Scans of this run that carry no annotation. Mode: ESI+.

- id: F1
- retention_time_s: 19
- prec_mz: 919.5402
#Mass	Abund
133.0860	85
177.1100	49
415.2504	66
432.2830	63
459.2744	49
608.3776	60
884.5165	147
893.0403	999
901.2210	66
901.5605	59
901.8839	84
911.0188	69
915.2674	61
919.5439	892

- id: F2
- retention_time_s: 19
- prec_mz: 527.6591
#Mass	Abund
89.0567	411
133.0795	646
177.1036	328
239.1375	149
283.1616	178
327.1861	173
371.2117	213
415.2341	222
459.2579	234
503.2819	161
510.6114	523
516.2872	939
521.9626	999
522.2973	155

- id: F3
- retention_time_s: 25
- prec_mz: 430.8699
#Mass	Abund
136.9403	843
234.9172	999
332.8947	907
430.8715	253

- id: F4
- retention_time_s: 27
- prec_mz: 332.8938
#Mass	Abund
136.9403	999
234.9180	797
332.8951	264

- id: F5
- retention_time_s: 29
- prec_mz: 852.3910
#Mass	Abund
426.1434	35
437.1921	649
438.1954	732
443.9087	26
453.1645	138
454.1688	63
454.1840	26
792.2437	37
803.4010	935
821.2355	19
822.3862	254
846.8165	19
852.4033	999

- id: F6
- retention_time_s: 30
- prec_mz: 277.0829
#Mass	Abund
98.9762	140
112.8960	61
156.9343	46
157.0176	175
159.0024	32
159.0316	22
161.1288	15
194.0366	21
216.9930	22
217.0379	30
217.0743	81
217.1053	17
259.1961	19
277.0856	999

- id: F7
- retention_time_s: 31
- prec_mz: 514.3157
#Mass	Abund
55.0573	6
83.0869	21
100.1133	238
119.0860	116
135.0804	24
281.1366	21
295.1178	6
415.2109	230
512.6772	8
514.3156	999

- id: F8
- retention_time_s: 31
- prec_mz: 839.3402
#Mass	Abund
425.1358	369
453.1665	999
839.3378	112

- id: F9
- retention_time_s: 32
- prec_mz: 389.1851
#Mass	Abund
102.1265	46
105.0697	312
106.0727	204
107.0754	63
121.0681	30
122.0660	15
269.0430	19
329.0033	31
329.0621	22
329.1477	24
331.0389	28
344.9848	57
371.2580	38
389.1865	999

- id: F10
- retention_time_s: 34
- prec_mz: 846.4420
#Mass	Abund
119.0852	140
135.0802	54
281.1382	114
295.1171	36
397.2004	36
415.2099	999
432.2365	463
846.4396	186

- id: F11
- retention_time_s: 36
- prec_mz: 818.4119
#Mass	Abund
119.0856	105
135.0800	27
281.1399	44
387.1798	220
404.2084	114
415.2116	999
432.2369	534
818.4133	342

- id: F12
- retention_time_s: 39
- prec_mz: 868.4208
#Mass	Abund
453.1658	999
454.1703	970

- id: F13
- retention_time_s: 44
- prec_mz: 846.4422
#Mass	Abund
119.0856	104
135.0800	32
281.1381	74
397.2001	21
415.2107	999
432.2377	292
846.4414	135

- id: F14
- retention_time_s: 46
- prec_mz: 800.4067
#Mass	Abund
119.0860	96
135.0821	25
281.1395	64
295.1189	21
313.1209	140
369.1830	515
386.2100	284
415.2117	999
432.2384	303
800.4146	266

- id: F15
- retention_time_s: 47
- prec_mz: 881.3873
#Mass	Abund
453.1683	139
467.1831	999
881.3856	173

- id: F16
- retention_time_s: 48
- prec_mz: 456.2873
#Mass	Abund
59.0632	23
88.1130	564
327.2066	21
439.3300	84
456.2851	999

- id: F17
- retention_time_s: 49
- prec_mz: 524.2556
#Mass	Abund
331.1328	116
377.0948	55
387.1892	64
395.1008	194
433.1537	66
451.1642	999
507.2235	60
524.2584	239

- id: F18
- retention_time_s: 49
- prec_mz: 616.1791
#Mass	Abund
89.0619	7
133.0868	17
175.1307	8
230.2477	48
415.2499	12
459.2792	9
498.1507	15
557.1657	112
599.4321	27
604.7025	23
610.3721	24
610.3980	7
610.7090	11
616.1761	999

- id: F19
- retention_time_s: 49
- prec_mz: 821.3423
#Mass	Abund
407.1390	146
407.1819	344
437.1932	463
453.1668	999

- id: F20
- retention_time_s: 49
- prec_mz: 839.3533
#Mass	Abund
407.1627	22
415.2097	28
416.2091	20
423.1561	85
424.1597	142
425.1452	999
437.1996	23
453.1673	858
454.1688	215
455.1684	396
471.1522	21
779.3550	21
839.3561	487

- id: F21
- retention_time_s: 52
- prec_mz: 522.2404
#Mass	Abund
88.1124	26
260.9922	48
337.0239	121
385.1622	28
393.0865	369
449.1489	999
505.2184	163
522.2407	267

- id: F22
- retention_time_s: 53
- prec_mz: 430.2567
#Mass	Abund
88.1140	281
102.1278	42
105.0710	35
119.0889	52
133.0654	808
133.1083	20
251.1283	599
263.1320	60
279.1252	192
385.2022	82
395.1816	63
413.1966	344
430.2586	999

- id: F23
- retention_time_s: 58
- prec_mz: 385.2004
#Mass	Abund
59.0644	31
88.1151	37
105.0717	45
119.0876	39
133.0652	999
235.1362	48
251.1282	489
265.1447	31
272.2559	23
322.2645	34
323.9915	34
367.1845	51
368.2778	24
385.2015	187

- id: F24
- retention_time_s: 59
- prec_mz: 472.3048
#Mass	Abund
74.0999	66
88.1134	471
102.1292	56
119.0849	64
133.0629	78
153.0890	58
303.1575	138
412.1055	36
414.2048	60
419.3352	36
427.1927	36
427.2129	85
437.2296	158
472.3020	999

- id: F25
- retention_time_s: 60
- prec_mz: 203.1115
#Mass	Abund
82.9991	999
83.9978	33
101.0095	713
102.0932	127
128.0591	81
143.0196	43
143.0325	96
143.0562	897
145.1024	22
155.0826	89
185.1270	97
203.1134	370

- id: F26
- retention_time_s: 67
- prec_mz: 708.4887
#Mass	Abund
104.1026	17
133.0821	22
184.0727	17
233.1936	44
321.2458	23
430.2420	60
543.1287	20
543.1616	25
579.3275	23
628.5137	38
648.3009	82
688.2874	28
691.4683	168
708.4820	999

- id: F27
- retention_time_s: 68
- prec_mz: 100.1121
#Mass	Abund
53.0427	29
55.0572	991
58.0674	39
83.0872	803
100.1139	999

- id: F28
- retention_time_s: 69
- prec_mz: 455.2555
#Mass	Abund
59.0630	535
88.1138	15
119.0879	14
321.1640	15
377.3438	17
455.2532	999

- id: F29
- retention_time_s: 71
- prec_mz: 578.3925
#Mass	Abund
184.0726	198
502.3302	61
520.3395	999
578.3922	188

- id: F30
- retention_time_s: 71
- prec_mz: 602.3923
#Mass	Abund
184.0721	138
526.3284	55
544.3387	999
602.3916	141

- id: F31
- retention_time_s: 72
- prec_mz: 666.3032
#Mass	Abund
104.1086	39
184.0727	31
296.0593	24
367.1935	83
501.1778	79
503.1903	65
520.3291	28
520.3419	24
547.2151	45
550.2590	89
568.3390	21
582.3002	28
606.2873	303
666.3083	999

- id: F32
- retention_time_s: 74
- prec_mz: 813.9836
#Mass	Abund
104.1065	21
483.2470	224
507.2547	133
542.3201	999
544.3398	59
566.3203	525
567.3434	29
568.3322	31
582.2953	39
651.1467	22
813.9842	457

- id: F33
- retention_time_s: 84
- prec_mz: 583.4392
#Mass	Abund
104.1092	35
184.0726	319
478.3293	51
496.3384	999
523.2175	21
524.2242	158
583.4460	56

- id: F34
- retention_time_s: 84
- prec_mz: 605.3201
#Mass	Abund
59.0635	56
184.0746	98
185.0744	17
317.1757	44
425.1393	26
442.3233	16
520.3309	28
529.3481	31
545.3904	21
546.3491	113
546.3728	42
547.3591	724
603.4924	17
605.3200	999

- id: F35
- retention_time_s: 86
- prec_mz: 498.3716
#Mass	Abund
86.0976	28
104.1079	53
105.1115	21
125.0002	50
184.0737	999
185.0770	466
186.0781	359
315.2804	25
480.3354	212
481.3772	34

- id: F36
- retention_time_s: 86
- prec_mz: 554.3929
#Mass	Abund
184.0739	294
478.3301	60
496.3404	999
554.3928	155

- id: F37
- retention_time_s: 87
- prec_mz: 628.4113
#Mass	Abund
184.0729	113
496.3380	117
497.3420	52
552.3433	49
570.3546	999
592.2458	52
619.8512	26

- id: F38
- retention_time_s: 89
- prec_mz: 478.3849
#Mass	Abund
86.0973	70
88.1135	106
163.0152	97
257.2249	83
321.0302	60
337.2757	184
377.0937	75
405.1227	142
419.2543	258
425.3414	999
443.3519	265
461.1847	303
461.3626	61
478.3869	798

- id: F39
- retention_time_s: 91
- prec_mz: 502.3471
#Mass	Abund
104.1083	34
133.0852	16
161.0199	23
247.2031	11
291.2372	23
313.2686	35
319.2803	18
359.2068	31
399.2491	23
405.3535	19
443.2724	259
485.2814	16
485.3480	113
502.3504	999

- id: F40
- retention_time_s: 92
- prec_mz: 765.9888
#Mass	Abund
104.1079	27
459.2505	204
518.3220	999
534.2951	29
765.9861	249

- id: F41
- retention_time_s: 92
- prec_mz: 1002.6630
#Mass	Abund
184.0728	5
459.2477	5
478.3319	9
496.3411	56
510.3562	9
518.3203	27
754.9957	13
910.5500	6
924.5616	5
991.6744	181
999.4513	6
1002.6578	999

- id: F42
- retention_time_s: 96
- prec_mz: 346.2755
#Mass	Abund
98.9850	189
115.1215	52
174.9911	75
176.9866	56
194.0248	52
242.0037	52
252.9984	140
258.0431	70
284.0198	137
302.0284	84
329.0059	457
329.0905	70
329.2088	51
346.2769	999

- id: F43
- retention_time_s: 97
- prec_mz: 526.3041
#Mass	Abund
88.1128	59
104.1082	170
133.0875	73
185.0731	103
186.0745	121
262.0798	143
327.1962	99
459.2482	660
475.2244	239
508.3785	76
509.4047	133
518.3138	961
518.3375	168
526.3031	999

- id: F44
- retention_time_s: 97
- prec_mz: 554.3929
#Mass	Abund
104.1075	28
184.0732	131
478.3284	80
496.3396	999
554.3937	130

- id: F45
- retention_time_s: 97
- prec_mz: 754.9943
#Mass	Abund
104.1085	45
184.0728	83
459.2483	197
478.3272	67
496.3383	827
518.3209	999
522.3540	25
599.4425	31
754.9889	540

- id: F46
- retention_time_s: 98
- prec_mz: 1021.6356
#Mass	Abund
475.2235	54
496.3411	140
497.3398	74
499.3429	54
518.3218	539
519.3223	126
519.3395	98
524.3565	68
534.2960	999
544.3343	69
545.3357	108
545.3588	61
1013.6456	496
1021.6353	684

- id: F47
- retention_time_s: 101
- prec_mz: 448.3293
#Mass	Abund
89.0620	173
133.0861	297
177.1131	262
199.1280	84
221.1379	302
328.2176	215
328.2314	103
340.2122	913
348.7213	999
353.2057	83
388.2473	88
389.2746	288
415.2708	121
431.2117	725

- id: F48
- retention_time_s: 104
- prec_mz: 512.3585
#Mass	Abund
89.0597	114
124.9994	34
133.0854	205
177.1130	112
184.0727	804
185.0766	384
186.0784	249
221.1427	29
257.2489	32
283.1754	37
327.2008	745
494.3524	213
495.3897	648
512.3550	999

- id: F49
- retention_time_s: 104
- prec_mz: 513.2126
#Mass	Abund
89.0596	24
133.0866	44
177.1094	39
184.0739	52
185.0754	46
186.0756	47
250.9846	150
327.2047	106
328.2055	86
393.1799	44
457.1494	999
495.3507	27
496.3955	84
513.2171	609

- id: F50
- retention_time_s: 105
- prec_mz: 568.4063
#Mass	Abund
184.0727	311
492.3423	42
509.2639	54
510.3551	999
568.4083	163

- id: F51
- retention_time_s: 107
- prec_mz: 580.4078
#Mass	Abund
104.1069	25
184.0729	110
504.3438	61
522.3551	999
580.4072	147

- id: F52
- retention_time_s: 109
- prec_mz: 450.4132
#Mass	Abund
59.0635	93
88.1129	779
100.1107	26
149.0211	32
231.0732	45
239.1460	51
319.1871	24
321.0330	24
377.0868	51
432.2699	96
433.1537	503
433.2336	205
450.4159	999

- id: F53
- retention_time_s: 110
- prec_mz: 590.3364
#Mass	Abund
100.1121	49
183.0413	69
229.0021	211
379.1060	72
417.1635	21
435.1695	999
473.2662	82
491.2281	252
531.2462	29
532.3373	171
590.3342	783

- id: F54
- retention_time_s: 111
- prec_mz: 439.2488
#Mass	Abund
133.0649	20
135.0792	48
207.1004	41
263.1278	36
319.1937	999
337.2108	22
379.2180	103
379.2480	51
422.3694	25
439.2468	389

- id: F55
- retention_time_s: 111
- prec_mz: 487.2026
#Mass	Abund
157.0608	11
219.0529	132
353.1270	83
487.1978	999

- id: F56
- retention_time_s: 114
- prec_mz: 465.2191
#Mass	Abund
119.0866	133
131.0822	103
220.1239	293
223.1476	85
225.0673	126
235.1472	999
237.1639	298
259.0189	217
281.1077	116
299.1143	85
313.1368	133
331.1439	494
448.2300	114
465.2223	280

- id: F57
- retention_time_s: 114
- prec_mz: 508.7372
#Mass	Abund
83.0898	64
88.1139	224
95.0927	46
100.1135	999
104.1076	78
124.9981	26
184.0747	72
491.2423	104
492.3566	104

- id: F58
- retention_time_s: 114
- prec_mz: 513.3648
#Mass	Abund
104.1082	23
184.0732	74
185.0764	52
186.0784	74
187.0794	15
327.2047	15
457.1505	538
495.3515	69
511.7325	13
513.3645	999

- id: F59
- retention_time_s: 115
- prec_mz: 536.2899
#Mass	Abund
117.0108	27
124.9980	26
147.0211	36
165.0287	76
183.0415	120
184.0734	247
229.0027	277
281.0472	40
379.1057	89
435.1678	999
491.2342	242
518.3625	42
519.2565	61
536.2917	341

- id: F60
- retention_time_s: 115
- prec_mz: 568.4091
#Mass	Abund
104.1079	25
184.0736	132
492.3437	75
510.3551	999
568.4080	145

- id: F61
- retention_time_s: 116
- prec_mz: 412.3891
#Mass	Abund
55.0554	18
59.0632	352
60.0856	18
88.1152	50
100.1120	321
305.7102	42
325.2799	43
412.3888	999

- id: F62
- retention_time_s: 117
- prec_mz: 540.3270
#Mass	Abund
104.1073	129
184.0690	64
203.0133	67
283.1654	79
327.2000	48
445.1963	37
473.2658	96
482.3605	999
489.2377	123
510.3444	146
522.3278	107
523.3073	54
523.4300	148
532.3409	678

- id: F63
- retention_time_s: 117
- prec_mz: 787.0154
#Mass	Abund
473.2624	255
532.3373	999
548.3114	23
787.0092	256

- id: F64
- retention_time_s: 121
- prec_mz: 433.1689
#Mass	Abund
57.0730	56
147.0210	58
147.1168	147
159.0818	58
163.0157	35
215.1438	139
223.0513	251
244.9982	192
271.2054	167
279.1160	204
321.0296	485
335.1780	294
377.0930	999
416.2156	40

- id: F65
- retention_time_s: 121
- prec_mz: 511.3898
#Mass	Abund
86.0981	40
104.1082	210
105.1112	56
125.0006	61
184.0737	999
185.0768	302
258.1107	21
327.2930	24
328.2954	65
434.2739	33
455.1372	355
493.3492	571
509.7319	27

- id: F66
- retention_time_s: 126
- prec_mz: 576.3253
#Mass	Abund
88.1140	286
119.0863	228
133.0656	49
235.1482	18
243.1019	12
263.1288	97
307.1170	30
397.2023	99
411.1813	46
531.2754	550
576.3267	999

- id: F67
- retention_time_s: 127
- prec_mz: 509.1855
#Mass	Abund
104.1072	22
147.1160	20
223.0555	45
279.1144	28
321.0251	38
335.1790	30
379.1043	69
380.1000	76
397.0530	27
435.1617	22
436.1650	87
453.1206	127
492.2245	201
509.1835	999

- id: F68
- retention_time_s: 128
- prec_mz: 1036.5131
#Mass	Abund
119.0859	38
307.1175	21
397.2007	64
411.1806	33
531.2741	999
547.2689	35
548.2989	422
1036.5087	386

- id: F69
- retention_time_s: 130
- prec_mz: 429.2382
#Mass	Abund
85.0323	26
309.1778	60
326.3334	10
328.0644	31
355.2711	43
369.1230	43
383.3336	44
393.1757	22
412.1695	46
412.1918	34
429.2406	999

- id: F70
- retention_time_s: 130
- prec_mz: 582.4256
#Mass	Abund
184.0737	351
506.3589	43
524.3715	999
582.4236	181

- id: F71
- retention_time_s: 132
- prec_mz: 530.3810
#Mass	Abund
86.0974	8
104.1086	15
131.0079	7
274.2743	7
341.3050	117
347.3116	31
427.2811	19
471.3055	324
530.3788	999

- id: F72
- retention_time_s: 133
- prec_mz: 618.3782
#Mass	Abund
88.1131	219
531.2701	14
546.3642	9
558.4417	37
559.1947	8
601.3265	14
616.4205	8
618.3787	999

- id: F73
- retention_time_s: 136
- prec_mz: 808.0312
#Mass	Abund
487.2805	258
546.3528	999
808.0306	297

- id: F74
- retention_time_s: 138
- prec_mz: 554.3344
#Mass	Abund
104.1070	130
147.0198	83
203.0047	36
262.0812	32
321.0290	226
377.0919	744
433.1544	307
481.1347	62
487.2835	123
496.3339	89
503.2550	37
537.1885	999
546.3461	420
554.3333	726

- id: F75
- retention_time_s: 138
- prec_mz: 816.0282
#Mass	Abund
104.1083	33
487.2782	83
487.3049	21
503.2538	127
546.3532	383
562.3257	999
786.4928	21
816.0240	333

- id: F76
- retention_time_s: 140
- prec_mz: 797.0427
#Mass	Abund
104.1080	32
184.0737	55
487.2778	205
506.3613	61
524.3714	731
546.3533	999
797.0375	378

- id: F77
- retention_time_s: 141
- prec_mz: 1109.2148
#Mass	Abund
104.1079	122
487.2759	114
546.3549	999
547.3564	99
562.3335	74
627.4863	75
1048.6666	99
1048.7037	90
1069.6929	102
1069.7147	73
1070.6908	89
1071.7136	102
1078.1949	940
1079.2031	99

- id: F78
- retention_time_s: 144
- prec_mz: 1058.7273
#Mass	Abund
487.2793	8
524.3712	77
546.3522	43
797.0358	7
1047.7346	330
1055.3323	7
1058.7191	999

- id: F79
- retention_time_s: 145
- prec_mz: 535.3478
#Mass	Abund
104.1080	104
184.0746	145
341.3045	36
475.3034	32
487.2780	358
490.3154	101
506.3608	204
524.3705	999
526.3505	57
535.3552	827

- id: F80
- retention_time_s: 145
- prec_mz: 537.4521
#Mass	Abund
59.0617	92
102.1288	27
103.1365	38
184.0710	47
281.0446	27
321.0291	51
377.0880	122
377.1030	27
433.1506	75
479.1812	57
519.3768	24
525.3700	40
527.3911	24
537.4512	999

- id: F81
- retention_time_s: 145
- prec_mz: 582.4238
#Mass	Abund
104.1072	20
184.0734	103
506.3612	75
524.3718	999
582.4258	137

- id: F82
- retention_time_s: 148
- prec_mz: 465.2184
#Mass	Abund
119.0862	61
131.0860	38
197.0723	53
220.1235	372
223.1469	157
225.0679	89
235.1487	999
237.1627	223
281.1081	72
299.1212	63
313.1353	95
331.1455	741
361.2044	65
405.2177	42

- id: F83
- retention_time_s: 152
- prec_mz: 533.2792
#Mass	Abund
119.0860	252
120.0887	164
121.0917	25
133.0646	48
134.0668	37
263.1321	30
264.1340	18
265.1216	19
398.2025	25
399.2069	56
412.1875	30
413.1943	30
473.2158	36
533.2813	999

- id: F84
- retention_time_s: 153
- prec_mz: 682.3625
#Mass	Abund
337.0252	6
393.0885	6
469.1191	6
525.1783	28
581.2433	134
637.3055	239
680.1721	6
682.3635	999

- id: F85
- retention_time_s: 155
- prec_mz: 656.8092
#Mass	Abund
337.0217	30
525.1804	63
526.1852	35
527.1849	95
581.2391	258
582.2458	101
583.2497	387
637.3051	751
638.3220	26
639.3115	999
640.3168	37
648.2943	28
654.3353	104
656.8077	270

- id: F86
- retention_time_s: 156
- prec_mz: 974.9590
#Mass	Abund
525.1824	28
581.2451	158
637.3061	999
638.3088	124
639.3138	71
640.3159	51
641.3203	25
654.3323	187
656.3291	24
659.2874	738
966.4462	48
974.9579	811

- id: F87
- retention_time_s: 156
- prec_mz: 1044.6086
#Mass	Abund
391.2837	63
391.3415	34
408.3686	58
581.2419	109
637.3061	999
654.3326	465
1044.6094	260

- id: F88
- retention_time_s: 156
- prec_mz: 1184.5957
#Mass	Abund
119.0858	26
397.2007	50
411.1814	29
531.2745	999
548.3011	132
637.3034	76
654.3312	28
1184.6006	503

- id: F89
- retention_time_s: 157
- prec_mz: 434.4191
#Mass	Abund
88.1125	999
119.0827	35
136.0764	28
353.3166	30
399.1913	32
417.2573	49
417.3409	49
434.4193	889

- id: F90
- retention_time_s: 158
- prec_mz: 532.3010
#Mass	Abund
119.0856	999
120.0886	395
133.0651	183
134.0677	72
235.1479	40
236.1505	46
263.1280	126
264.1301	96
307.1191	59
308.1224	43
397.2007	58
398.2048	186
411.1805	52
412.1833	126

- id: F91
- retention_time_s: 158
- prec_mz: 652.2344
#Mass	Abund
184.0719	180
579.2186	48
635.2910	999
637.3102	34

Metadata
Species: Rattus norvegicus
Material: plasma
Sex: Male
Treatment: untrained control
Method: RP LC-QTOF
Time: 126 week of age
Strain: low capacity runner (LCR)
Project: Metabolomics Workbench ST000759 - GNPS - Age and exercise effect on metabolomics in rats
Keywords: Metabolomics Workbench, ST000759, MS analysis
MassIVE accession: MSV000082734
